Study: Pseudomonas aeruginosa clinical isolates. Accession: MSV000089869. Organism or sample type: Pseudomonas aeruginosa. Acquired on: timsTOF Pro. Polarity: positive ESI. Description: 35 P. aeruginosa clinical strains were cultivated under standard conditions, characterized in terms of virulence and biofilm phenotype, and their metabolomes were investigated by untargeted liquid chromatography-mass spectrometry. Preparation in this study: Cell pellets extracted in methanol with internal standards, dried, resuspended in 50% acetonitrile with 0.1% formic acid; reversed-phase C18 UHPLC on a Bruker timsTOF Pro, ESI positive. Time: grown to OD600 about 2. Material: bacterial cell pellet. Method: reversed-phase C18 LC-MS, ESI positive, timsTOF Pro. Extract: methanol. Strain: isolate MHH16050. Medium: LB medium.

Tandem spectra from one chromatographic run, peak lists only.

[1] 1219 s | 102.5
46.9 4
58.8 16
59.8 32
60.8 7
68.7 4
72.7 5
74.7 32
76.0 2
102.5 100

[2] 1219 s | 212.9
70.7 6
102.4 9
113.3 7
115.3 7
118.3 5
128.2 4
143.1 4
144.2 7
156.1 7
166.0 5
169.0 69
170.0 46
197.9 23
198.9 4
212.9 100

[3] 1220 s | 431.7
59.8 6
91.5 100
101.5 25
102.5 4
158.0 5
159.0 61
159.9 4
226.7 48
249.9 5
289.0 6
374.4 4
387.5 4
430.1 6
430.1 16
432.1 4

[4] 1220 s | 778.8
55.8 12
67.7 8
71.7 10
79.6 9
81.6 12
83.6 13
85.6 7
91.5 57
95.5 9
96.5 8
156.9 17
159.0 43
162.0 11
164.0 9
165.9 10
176.9 8
178.9 8
180.9 17
180.9 10
183.0 8
183.9 7
184.8 8
194.8 34
204.8 9
224.7 7
226.7 100
227.7 8
363.1 19
429.7 13
578.6 12
579.6 8
602.0 7
707.4 9
778.4 8
778.4 9
778.7 7

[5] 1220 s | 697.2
55.8 15
57.8 14
67.7 14
69.7 9
71.7 9
81.5 6
83.5 7
83.6 20
85.6 13
91.5 18
95.5 8
97.5 9
97.5 7
107.3 7
135.1 7
139.0 5
151.2 5
157.0 15
159.0 6
176.0 7
194.8 7
219.0 8
223.8 5
226.7 13
237.0 10
280.0 5
292.7 10
294.8 5
407.9 6
467.6 7
552.0 52
553.1 35
554.1 16
695.1 5
697.2 100
697.4 9

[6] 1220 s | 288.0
72.7 12
91.5 6
106.4 6
110.4 9
118.3 11
121.2 6
123.3 8
126.1 5
133.2 6
146.1 25
147.1 45
157.1 4
172.8 7
175.0 33
176.0 5
186.9 4
187.9 17
197.9 10
201.9 6
214.9 5
229.9 6
287.8 4
288.0 100

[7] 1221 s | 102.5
46.9 8
56.8 8
58.8 49
59.8 24
72.7 16
74.7 20
87.7 3
102.5 6
102.5 100

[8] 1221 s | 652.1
83.6 8
91.5 6
121.3 7
157.0 6
158.1 4
172.9 10
174.8 9
190.9 6
204.7 6
208.7 7
213.9 5
219.9 6
224.7 5
238.6 6
240.7 6
306.8 4
320.9 11
321.2 5
378.5 6
507.2 9
513.3 4
521.9 5
535.8 4
580.4 11
602.9 7
650.0 4
650.1 4
650.1 5
652.1 100
652.2 14

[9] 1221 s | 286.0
69.7 8
81.5 31
83.5 10
92.5 8
100.5 10
130.2 10
130.2 24
146.1 16
147.1 32
158.1 8
160.1 9
173.0 12
175.0 17
176.0 13
185.9 61
186.9 6
199.9 9
200.9 7
208.9 8
213.9 5
286.0 100

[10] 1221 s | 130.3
46.9 11
57.8 9
77.6 5
84.6 8
88.6 100
89.6 5
90.5 7
130.2 8
130.3 8
130.3 28

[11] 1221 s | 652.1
79.6 5
89.6 4
92.4 5
98.5 4
107.3 7
157.0 6
165.1 4
172.0 3
175.0 4
183.9 3
198.9 4
224.7 5
224.9 4
226.7 9
227.9 4
247.9 4
251.9 5
252.7 2
263.9 7
281.0 2
290.7 2
308.8 8
366.2 2
367.0 4
382.7 3
386.5 4
396.8 4
439.3 4
507.2 4
508.2 6
564.7 6
571.4 3
591.2 4
650.2 3
652.0 4
652.1 100

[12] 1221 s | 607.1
86.6 5
107.3 6
143.0 7
158.9 4
164.9 4
180.9 4
181.0 6
200.8 5
201.5 2
216.7 4
265.7 6
266.3 2
286.7 4
319.1 4
384.3 6
392.7 3
406.9 3
431.7 3
432.2 3
435.7 2
500.6 5
605.1 3
607.1 100
607.2 2
607.2 4

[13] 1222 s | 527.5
45.9 4
85.6 5
89.6 18
91.5 2
111.4 4
117.4 4
127.3 4
133.2 31
143.0 3
164.9 4
167.1 5
169.1 3
177.0 7
185.0 5
188.9 5
196.0 5
208.0 2
210.9 3
226.7 3
246.9 3
274.7 4
283.0 7
284.4 2
426.0 4
452.4 2
457.5 3
525.5 3
527.5 5
527.5 100
527.6 2
527.7 5

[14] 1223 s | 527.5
57.8 4
71.7 3
72.3 1
73.7 4
89.6 13
90.6 4
133.2 5
143.0 4
158.1 3
165.1 3
167.0 2
169.1 3
177.0 4
184.8 2
186.8 3
188.8 2
212.9 1
214.0 3
214.7 3
219.9 3
220.9 1
226.7 2
238.9 2
257.0 3
258.8 2
262.8 2
273.0 3
284.0 2
326.2 2
328.3 2
384.6 2
394.6 3
407.9 3
525.5 2
525.6 2
527.5 100

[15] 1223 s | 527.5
71.7 2
73.7 2
81.5 3
81.6 2
89.6 15
107.4 2
108.3 2
113.4 3
117.4 2
133.2 8
135.2 2
176.0 1
177.0 7
193.9 2
194.9 2
198.9 1
208.9 2
213.0 2
220.9 2
238.9 2
241.8 2
252.7 3
283.0 4
283.0 2
284.0 2
313.2 2
327.2 1
346.8 1
368.5 2
421.6 2
452.4 3
453.4 1
525.5 1
527.5 2
527.5 100
527.6 1

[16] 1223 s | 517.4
63.7 5
91.5 4
105.4 6
143.0 3
176.0 4
184.8 3
188.9 3
193.9 3
203.9 2
219.8 4
226.7 7
230.8 4
231.9 3
242.7 8
242.7 4
246.0 3
255.7 4
312.9 4
403.8 3
416.0 2
484.8 2
517.2 2
517.3 3
517.3 7
517.4 100
517.4 9

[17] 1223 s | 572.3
60.8 6
91.5 5
98.5 8
133.2 5
150.2 4
158.9 3
159.1 4
160.0 2
165.1 3
176.0 4
177.0 5
224.7 4
226.7 11
228.5 4
260.9 3
282.7 3
327.2 3
338.3 3
417.0 4
438.1 2
472.7 3
570.5 4
572.3 100
572.4 3

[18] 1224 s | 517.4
81.9 4
99.5 5
107.3 9
107.4 6
108.3 5
109.3 2
111.4 3
134.2 4
148.2 3
156.9 6
158.9 2
176.0 7
177.0 4
184.9 4
196.9 4
203.9 4
207.9 5
224.7 5
226.7 3
228.7 5
241.7 5
242.7 3
311.9 4
322.9 4
339.2 2
354.8 3
370.3 3
448.1 5
517.2 3
517.4 100
517.4 7
517.4 3

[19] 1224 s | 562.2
83.5 4
91.5 3
101.5 5
111.4 3
151.2 4
158.9 3
164.9 4
216.7 3
218.7 15
226.7 5
230.8 6
259.0 3
261.9 3
281.0 5
291.0 3
363.0 3
366.5 5
431.7 5
461.6 4
517.3 2
560.1 3
561.9 7
561.9 3
562.1 3
562.2 100
562.3 3

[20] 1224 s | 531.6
85.6 2
91.5 1
101.5 2
143.2 1
156.9 2
174.9 2
178.9 2
190.9 1
190.9 1
197.9 1
200.8 1
224.7 1
226.7 2
228.9 1
249.9 1
265.7 1
268.7 1
278.7 2
310.8 1
314.1 1
326.8 1
334.9 1
401.8 1
488.9 1
529.6 5
531.3 1
531.6 100
531.8 1
531.8 1

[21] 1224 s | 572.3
89.6 5
91.5 3
133.2 5
141.3 2
154.1 5
158.9 3
162.9 3
164.0 3
172.9 4
175.0 4
192.9 4
226.7 14
227.7 4
228.7 5
228.8 3
238.8 3
296.7 4
296.8 5
313.0 4
330.1 3
363.5 5
412.9 4
454.4 2
463.5 3
570.5 2
572.2 2
572.3 100

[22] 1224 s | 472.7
109.4 2
135.1 3
174.0 5
189.9 4
298.9 6
303.9 3
347.0 3
353.3 3
411.6 4
449.2 3
472.7 100

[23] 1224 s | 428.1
69.7 8
73.7 6
91.5 7
98.5 5
111.4 6
151.1 5
157.0 27
157.0 3
173.0 7
200.9 3
222.6 6
224.7 8
224.9 6
426.1 6
428.1 9
428.1 100

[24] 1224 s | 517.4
63.7 4
83.5 3
91.5 11
107.3 12
108.3 4
129.1 4
149.1 7
151.1 3
157.0 6
174.8 4
174.9 4
176.8 6
210.9 4
216.7 3
242.7 6
252.7 3
268.0 3
302.0 4
311.0 2
390.7 2
400.8 5
451.2 5
498.0 4
517.3 2
517.4 100
517.4 6

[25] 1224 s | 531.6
81.6 1
91.5 2
122.3 1
122.3 1
129.6 1
130.2 1
157.0 1
174.9 1
202.8 1
249.9 1
254.0 1
285.9 1
291.0 1
302.9 1
325.1 2
327.1 1
353.0 1
401.6 1
431.1 1
457.5 1
485.9 1
523.4 1
529.6 1
529.7 1
531.6 100
531.8 1

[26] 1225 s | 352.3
61.8 15
69.7 6
81.5 29
81.6 100
91.5 13
94.5 6
94.5 4
95.5 8
97.4 7
99.5 6
101.4 5
108.4 7
122.3 8
123.3 4
147.1 7
149.0 5
150.1 7
151.0 7
152.1 7
157.0 9
159.0 20
165.1 21
171.0 3
186.0 6
193.9 35
197.0 4
209.9 9
210.9 6
216.7 5
216.8 7
226.4 4
232.9 3
276.9 4
338.3 4

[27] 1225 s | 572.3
55.8 6
88.6 7
89.6 11
91.5 14
95.5 14
121.2 10
133.2 18
143.0 6
162.0 9
164.0 9
177.0 5
204.9 6
226.7 19
227.7 6
239.0 7
260.6 8
286.0 5
294.8 4
341.3 4
430.2 5
455.5 4
492.0 5
570.3 7
570.4 5
570.5 11
572.3 100

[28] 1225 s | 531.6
70.7 2
80.6 3
81.5 2
91.5 3
121.2 2
130.2 1
133.2 1
134.2 2
143.0 2
159.0 3
173.0 1
175.0 1
176.0 2
193.9 1
196.9 2
200.8 2
214.7 1
220.7 2
223.9 2
226.7 2
247.7 1
260.4 2
310.8 1
327.0 1
370.1 1
387.7 1
404.9 2
438.1 2
487.0 1
487.9 1
501.1 2
529.5 1
529.6 4
529.7 1
531.6 100
531.7 1

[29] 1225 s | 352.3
59.8 7
61.8 38
77.6 7
81.6 100
82.6 7
83.5 10
91.5 14
94.5 32
95.5 7
99.5 13
108.4 6
121.3 7
122.3 21
131.2 7
136.2 9
137.2 8
145.2 3
150.1 12
153.2 2
156.9 6
159.0 5
164.1 4
165.1 10
166.1 4
178.1 3
180.0 6
180.9 5
181.0 6
193.9 38
195.9 5
206.9 5
209.9 9
210.9 4
309.0 5
338.2 4

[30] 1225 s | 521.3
85.6 9
91.5 13
162.0 6
172.0 10
184.8 9
214.7 10
253.7 7
270.0 8
309.1 13
363.5 6
385.6 9
392.7 7
452.3 6
460.4 8
461.4 9
504.2 6
519.4 35
519.4 9
519.5 7
521.3 100
521.4 6
521.5 18
